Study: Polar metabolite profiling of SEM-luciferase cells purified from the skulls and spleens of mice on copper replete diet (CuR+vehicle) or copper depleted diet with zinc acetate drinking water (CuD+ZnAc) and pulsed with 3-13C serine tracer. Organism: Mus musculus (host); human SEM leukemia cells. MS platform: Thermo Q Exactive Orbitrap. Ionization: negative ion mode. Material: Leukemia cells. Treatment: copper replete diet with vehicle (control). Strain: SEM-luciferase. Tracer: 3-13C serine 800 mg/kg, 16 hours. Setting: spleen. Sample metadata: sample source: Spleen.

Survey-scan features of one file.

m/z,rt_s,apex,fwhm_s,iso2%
100.986,550,4.7e5,18,-
276.988,550,4.3e5,15,-
423.079,550,4.1e5,19,-
149.046,550,3.4e5,27,-
208.066,550,3.2e5,7,-
353.055,550,2.9e5,6,-
393.050,551,2.2e6,45,-
374.088,551,1.1e6,25,-
780.032,551,7.9e5,9,-
177.041,551,6.6e5,22,-
85.005,551,5.8e5,23,-
156.031,551,5.6e5,30,-
333.020,551,4.8e5,24,-
319.032,551,4.2e5,14,-
202.036,551,3.2e5,8,-
598.039,552,3.0e6,11,-
930.090,552,2.5e6,9,-
218.031,552,1.9e6,47,-
495.044,552,1.7e6,13,-
259.023,552,1.5e6,13,-
140.036,552,1.1e6,79,-
216.016,552,5.7e5,41,-
511.077,552,4.2e5,15,-
187.098,552,3.5e5,9,-
487.102,553,4.5e6,13,-
80.965,553,3.0e6,25,-
297.154,553,1.4e6,55,-
295.886,553,1.1e6,60,-
95.980,553,7.4e5,107,-
219.052,553,6.4e5,14,-
141.020,553,6.3e5,24,-
130.088,553,4.7e5,57,-
423.061,553,3.4e5,16,-
82.030,553,3.3e5,19,-
499.062,554,1.7e6,13,-
827.095,554,7.5e5,9,-
231.957,554,6.6e5,23,-
856.095,554,6.1e5,9,-
158.926,554,5.7e5,16,-
914.135,554,5.5e5,9,-
602.057,554,5.5e5,10,-
624.040,554,4.9e5,7,-
268.087,554,4.6e5,14,-
853.059,555,4.1e6,10,15
750.065,555,2.6e6,10,-
173.497,555,2.5e6,18,-
448.006,555,2.1e6,14,-
297.884,555,9.2e5,34,-
280.024,555,8.3e5,14,-
337.057,555,8.2e5,13,-
123.902,555,7.8e5,18,-
775.038,555,5.5e5,9,-
240.052,555,4.6e5,19,-
232.946,555,4.1e5,9,-
341.064,555,3.4e5,10,-
347.005,556,3.4e6,13,-
172.998,556,1.7e6,10,-
679.133,556,8.9e5,11,-
116.983,556,5.6e5,25,-
345.012,556,5.1e5,15,-
801.121,556,4.8e5,15,-
529.123,556,3.8e5,11,-
610.094,556,3.0e5,8,-
106.508,556,2.9e5,9,-
186.953,558,1.1e6,15,-
275.042,558,1.1e6,37,-
212.508,558,7.4e5,13,-
295.068,558,7.0e5,21,-
147.035,558,6.2e5,6,-
173.996,558,5.6e5,15,-
214.986,558,5.1e5,32,-
647.068,558,4.5e5,7,-
207.031,558,4.2e5,21,-
637.061,558,3.6e5,9,-
697.143,558,3.5e5,10,-
529.086,558,3.2e5,14,-
265.057,559,1.8e6,21,-
533.068,559,1.7e6,16,-
349.000,559,1.0e6,15,-
193.036,559,8.5e5,52,-
172.958,559,4.2e5,26,-
100.988,559,4.2e5,16,-
311.063,559,3.9e5,18,-
130.015,559,2.8e5,7,-
152.981,560,2.0e6,18,-
365.055,560,1.2e6,15,-
640.035,560,1.2e6,15,-
111.020,560,1.2e6,22,-
340.062,560,1.1e6,16,-
129.014,560,9.5e5,13,-
566.115,560,7.6e5,15,-
304.038,560,7.1e5,14,-
282.039,560,4.4e5,8,-
124.994,560,4.2e5,8,-
242.044,560,3.7e5,14,-
254.035,560,3.3e5,15,-
146.982,560,3.2e5,13,-
392.098,560,3.2e5,16,-
131.047,560,3.2e5,16,-
198.062,560,3.1e5,16,-
